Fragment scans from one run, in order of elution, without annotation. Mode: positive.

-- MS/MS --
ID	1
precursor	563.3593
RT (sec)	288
     Mass Rel. Int.
===================
  121.966        79
  167.102        82
  179.107       141
  183.107        80
  233.080        99
  245.137       124
  294.686        81
  338.102        79
  373.189       119
  387.204        95
  401.225        87
  525.253        85
  543.275       123
  543.328       124
  543.392       126
  547.365        82
  561.340       301
  563.365       999

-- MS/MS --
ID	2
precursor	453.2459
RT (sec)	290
     Mass Rel. Int.
===================
   95.085       109
  124.078        75
  125.099        72
  127.072        70
  142.059        69
  143.103        72
  153.130        75
  163.148       107
  183.958        80
  195.133       116
  227.131       100
  285.122        73
  295.230        74
  296.210        70
  321.191        77
  435.281        89
  451.269        91
  453.247       999

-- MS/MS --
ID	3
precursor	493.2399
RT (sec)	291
     Mass Rel. Int.
===================
  101.061        75
  107.085        75
  109.063       126
  143.108        85
  163.074        84
  195.136        80
  207.102        93
  249.116        90
  266.138        82
  337.105       124
  337.174        73
  364.183        74
  477.318        88
  490.297        84
  491.279        86
  491.291       101
  491.343       105
  493.239       999

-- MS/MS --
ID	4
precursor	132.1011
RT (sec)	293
     Mass Rel. Int.
===================
   86.095       710
  113.961        85
  132.102       999

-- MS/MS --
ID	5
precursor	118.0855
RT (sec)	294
     Mass Rel. Int.
===================
  108.057       242
  118.085       999

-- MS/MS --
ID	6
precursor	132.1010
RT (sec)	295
     Mass Rel. Int.
===================
   76.920        37
   86.094       588
   91.080        93
   95.039        83
  113.961        88
  132.101       999

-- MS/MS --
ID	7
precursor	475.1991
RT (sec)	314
     Mass Rel. Int.
===================
  105.032       474
  117.088       440
  132.101       208
  149.022       447
  149.057       323
  150.026       158
  163.076       999
  221.117       144
  223.095       161
  237.072       172
  295.121       151
  355.174       170
  377.229       147
  413.253       147
  415.192       172
  416.188       169
  439.264       151
  458.256       165

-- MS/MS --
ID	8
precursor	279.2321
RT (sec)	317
     Mass Rel. Int.
===================
   93.066       328
   97.019       358
  104.874       383
  105.064       313
  123.139       388
  125.099       393
  135.077       328
  150.024       358
  153.125       303
  192.085       358
  218.107       467
  218.150       353
  233.134       318
  235.133       308
  244.137       343
  260.236       308
  270.139       408
  279.234       999

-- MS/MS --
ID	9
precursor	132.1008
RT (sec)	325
     Mass Rel. Int.
===================
   85.957        79
   86.093       517
   87.098       128
  113.056        95
  113.961       113
  132.101       999

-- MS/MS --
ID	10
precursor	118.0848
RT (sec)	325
     Mass Rel. Int.
===================
  117.074       389
  118.063       315
  118.086       999
  118.122       268

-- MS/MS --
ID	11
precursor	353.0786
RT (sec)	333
     Mass Rel. Int.
===================
   95.082       203
  109.099       226
  153.093       285
  162.055       222
  165.093       293
  187.147       222
  189.170       219
  191.108       273
  192.148       285
  193.125       261
  217.147       219
  227.158       238
  279.215       215
  318.194       234
  331.739       300
  337.283       215
  351.214       402
  353.076       999

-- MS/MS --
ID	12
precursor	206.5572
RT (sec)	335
     Mass Rel. Int.
===================
  105.032       999
  106.035       292
  121.069       104
  133.081       231
  148.085       264
  149.093        99
  150.982       254
  153.095       302
  160.985       127
  165.111       254
  171.111       193
  179.002       189
  187.101       146
  195.046       698
  197.014        52
  198.009       221
  200.977       259
  204.055       288

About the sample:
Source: Homo sapiens
Acquired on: maXis
Study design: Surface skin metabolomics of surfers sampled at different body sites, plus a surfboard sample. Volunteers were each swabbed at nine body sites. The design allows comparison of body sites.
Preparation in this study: Swab samples analyzed by LC-MS on a C18 column in positive mode, maXis instrument.
Method: C18 column, positive mode, maXis
Material: skin swab, navel
Dataset: Surferbiome London
